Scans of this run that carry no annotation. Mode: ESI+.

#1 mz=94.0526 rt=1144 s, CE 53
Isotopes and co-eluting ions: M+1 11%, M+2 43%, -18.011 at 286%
92.0044:999 64.0644:853

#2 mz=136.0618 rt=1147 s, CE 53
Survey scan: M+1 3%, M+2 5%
136.0620:999 119.0355:188 92.0243:85 91.0543:72 67.0291:36

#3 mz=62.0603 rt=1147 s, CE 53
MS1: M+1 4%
62.0603:999 52.8914:82 59.8029:80

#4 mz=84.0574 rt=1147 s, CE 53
56.0500:999 84.0563:232

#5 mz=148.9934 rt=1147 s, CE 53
95.9226:999 58.5438:911 74.0665:895 59.2773:755

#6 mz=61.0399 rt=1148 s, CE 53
61.0399:999 53.0441:125

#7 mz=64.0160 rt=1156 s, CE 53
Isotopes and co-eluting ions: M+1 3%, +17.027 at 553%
64.0184:999

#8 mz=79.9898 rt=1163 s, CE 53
60.7469:999 61.1673:839 75.3689:789

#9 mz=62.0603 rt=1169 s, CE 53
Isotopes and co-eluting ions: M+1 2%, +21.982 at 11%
62.0603:999 54.2489:82

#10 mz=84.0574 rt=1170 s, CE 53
56.0498:999 54.9755:229

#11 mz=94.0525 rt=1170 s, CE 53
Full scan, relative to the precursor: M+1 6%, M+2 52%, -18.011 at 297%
52.0186:999 92.0025:741 70.9610:538

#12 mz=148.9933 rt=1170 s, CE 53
102.6233:999 82.2017:925 84.4191:815 99.2070:814

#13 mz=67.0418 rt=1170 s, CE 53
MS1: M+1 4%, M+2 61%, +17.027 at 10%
50.3562:999 62.7271:913

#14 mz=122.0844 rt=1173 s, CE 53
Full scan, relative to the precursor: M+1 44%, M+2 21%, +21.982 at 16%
75.0757:999 105.0699:381 122.0843:185 79.0543:73 53.9421:48

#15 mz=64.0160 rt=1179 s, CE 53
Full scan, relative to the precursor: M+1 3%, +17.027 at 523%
64.0182:999 62.5039:736 54.7589:716 50.2077:617 51.2488:616

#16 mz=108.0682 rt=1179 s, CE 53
92.0023:999 62.9998:590

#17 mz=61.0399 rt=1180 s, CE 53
61.0399:999 51.5279:103

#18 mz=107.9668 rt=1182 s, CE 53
62.9998:999 87.9175:468 74.0285:428

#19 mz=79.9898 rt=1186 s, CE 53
57.5558:999 50.9043:830

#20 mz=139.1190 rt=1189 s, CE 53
92.1103:999 92.0033:256 139.1227:256 94.0652:210 54.0343:180

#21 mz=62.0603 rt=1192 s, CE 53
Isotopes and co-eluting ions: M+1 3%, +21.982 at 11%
62.0603:999 56.5217:80 59.3135:72

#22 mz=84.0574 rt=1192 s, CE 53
56.0498:999 84.0555:275 54.9794:255 58.9809:236 72.9118:224

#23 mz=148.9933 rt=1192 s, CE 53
92.0025:999 113.2527:804 135.4205:757 112.4915:746 70.7645:741 110.7886:735 110.5472:694

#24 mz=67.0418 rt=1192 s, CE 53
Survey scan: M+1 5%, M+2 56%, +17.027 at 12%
60.5328:999 54.1703:977 60.5570:878 56.7944:815

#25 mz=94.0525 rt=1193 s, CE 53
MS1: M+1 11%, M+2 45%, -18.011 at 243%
52.0185:999 55.2122:609 50.6226:587

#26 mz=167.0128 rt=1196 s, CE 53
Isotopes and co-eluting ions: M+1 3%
121.0846:999 104.0576:315 121.0769:147 147.1112:140 95.0492:112 65.9326:98 58.0852:96

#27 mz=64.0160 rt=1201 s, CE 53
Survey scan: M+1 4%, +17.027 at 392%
64.0186:999 54.3325:844 50.3465:822 56.8239:795

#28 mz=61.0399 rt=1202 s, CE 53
61.0399:999 51.8789:98 59.1100:94 51.2494:92 59.1283:91 57.0702:88 50.7376:83

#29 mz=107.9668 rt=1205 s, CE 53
62.9997:999 98.1192:340

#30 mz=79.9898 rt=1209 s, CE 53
59.0887:999 67.8347:881 57.4212:860 71.4511:790 66.9632:788 65.2789:785 55.7196:755 66.3578:702

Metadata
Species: Mus musculus
MS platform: Thermo Q Exactive Orbitrap
Study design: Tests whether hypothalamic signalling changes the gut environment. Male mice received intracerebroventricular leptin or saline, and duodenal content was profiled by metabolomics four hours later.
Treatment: vehicle (saline)
Material: duodenum intestinal content
Time: 4 h after injection
This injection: sample source: Intestinal content; treatment group: Vehicle
Dataset: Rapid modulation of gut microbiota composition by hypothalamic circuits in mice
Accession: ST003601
